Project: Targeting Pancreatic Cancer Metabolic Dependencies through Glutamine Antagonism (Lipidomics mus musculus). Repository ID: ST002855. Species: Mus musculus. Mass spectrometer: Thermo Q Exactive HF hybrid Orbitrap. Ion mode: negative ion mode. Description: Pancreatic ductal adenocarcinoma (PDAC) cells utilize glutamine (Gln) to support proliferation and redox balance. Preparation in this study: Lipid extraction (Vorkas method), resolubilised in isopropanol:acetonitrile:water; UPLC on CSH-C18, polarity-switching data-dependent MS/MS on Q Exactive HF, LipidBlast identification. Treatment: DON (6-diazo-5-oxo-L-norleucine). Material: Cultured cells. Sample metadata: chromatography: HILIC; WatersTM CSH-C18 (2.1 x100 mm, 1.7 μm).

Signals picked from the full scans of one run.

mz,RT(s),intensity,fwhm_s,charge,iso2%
394.2083,1171,6.4e4,6,-,-
433.2444,1171,6.4e4,6,-,-
406.2447,1171,6.4e4,5,-,-
367.2336,1171,6.3e4,5,-,-
403.2338,1171,6.2e4,5,-,-
405.2495,1171,6.2e4,5,-,-
360.2394,1171,6.0e4,5,-,-
436.2552,1171,6.0e4,6,-,-
451.2552,1171,6.0e4,6,-,-
448.2554,1171,6.0e4,6,-,-
409.2081,1171,6.0e4,6,-,-
420.2605,1171,5.8e4,5,-,-
423.2602,1171,5.7e4,5,-,-
409.2444,1171,5.7e4,5,-,-
407.2651,1171,5.7e4,8,-,-
373.2232,1171,5.7e4,5,-,-
380.2291,1171,5.7e4,6,-,-
478.2658,1171,5.7e4,6,-,-
381.2495,1171,5.7e4,7,-,-
387.2027,1171,5.7e4,6,-,-
402.2498,1171,5.6e4,5,-,-
378.2498,1171,5.5e4,6,-,-
462.2712,1171,5.5e4,6,-,-
437.2757,1171,5.5e4,8,-,-
359.2190,1171,5.5e4,8,-,-
492.2815,1171,5.5e4,5,-,-
371.2076,1171,5.5e4,6,1,-
452.2504,1171,5.4e4,6,-,-
438.2345,1171,5.4e4,6,-,-
375.2389,1171,5.4e4,7,-,-
366.2132,1171,5.4e4,6,-,-
432.2603,1171,5.4e4,5,-,-
364.2343,1171,5.4e4,7,-,-
435.2600,1171,5.2e4,5,-,-
453.2708,1171,5.2e4,8,-,-
450.2710,1171,5.1e4,6,-,-
465.2705,1171,5.0e4,5,-,-
453.2344,1171,5.0e4,6,-,-
417.2496,1171,5.0e4,5,-,-
401.2182,1171,5.0e4,6,-,-
430.2449,1171,4.9e4,6,-,-
449.2758,1171,4.9e4,4,-,-
421.2083,1171,4.9e4,6,-,-
425.2396,1171,4.9e4,6,-,-
447.2604,1171,4.9e4,8,-,-
389.2295,1171,4.8e4,6,-,-
419.2653,1171,4.8e4,8,-,-
480.2814,1171,4.8e4,6,-,-
411.2237,1171,4.8e4,6,-,-
481.2657,1171,4.8e4,6,-,-
494.2609,1171,4.8e4,6,-,-
424.2190,1171,4.7e4,6,-,-
352.1978,1171,4.6e4,6,-,-
496.2763,1171,4.6e4,5,-,-
477.2706,1171,4.6e4,6,-,-
394.2445,1171,4.6e4,5,-,-
370.2234,1171,4.6e4,8,-,-
469.2654,1171,4.6e4,5,-,-
466.2657,1171,4.5e4,6,-,-
495.2814,1171,4.5e4,8,-,-
401.2294,1171,4.5e4,6,-,-
467.2499,1171,4.5e4,6,-,-
357.2032,1171,4.4e4,8,-,-
438.2709,1171,4.4e4,5,-,-
463.2556,1171,4.4e4,6,-,-
379.2702,1171,4.4e4,9,-,-
439.2550,1171,4.4e4,5,-,-
468.2449,1171,4.4e4,6,-,-
522.2919,1171,4.3e4,6,-,-
362.2549,1171,4.3e4,8,-,-
387.2391,1171,4.3e4,4,-,-
491.2611,1171,4.2e4,6,-,-
363.2137,1171,4.2e4,5,-,-
372.2392,1171,4.2e4,6,-,-
520.2763,1171,4.1e4,5,-,-
417.2134,1171,4.1e4,6,-,-
400.2342,1171,4.1e4,6,-,-
419.2401,1171,4.1e4,6,-,-
480.2452,1171,4.1e4,6,-,-
455.2502,1171,4.1e4,6,-,-
446.2761,1171,4.1e4,6,-,-
361.1982,1171,4.0e4,6,-,-
405.2243,1171,4.0e4,6,-,-
477.2817,1171,4.0e4,8,-,-
440.2501,1171,3.9e4,6,-,-
435.2348,1171,3.9e4,6,-,-
389.2547,1171,3.9e4,8,-,-
476.2866,1171,3.9e4,6,-,-
431.2288,1171,3.9e4,6,-,-
444.2605,1171,3.9e4,6,-,-
415.2453,1171,3.9e4,6,-,-
475.2661,1171,3.9e4,6,-,-
461.2507,1171,3.8e4,6,-,-
359.2441,1171,3.8e4,5,-,-
404.2655,1171,3.8e4,6,-,-
464.2864,1171,3.8e4,8,-,-
377.2294,1171,3.7e4,8,-,-
511.2761,1171,3.7e4,6,-,-
441.2344,1171,3.7e4,6,-,-
391.2702,1171,3.7e4,5,-,-
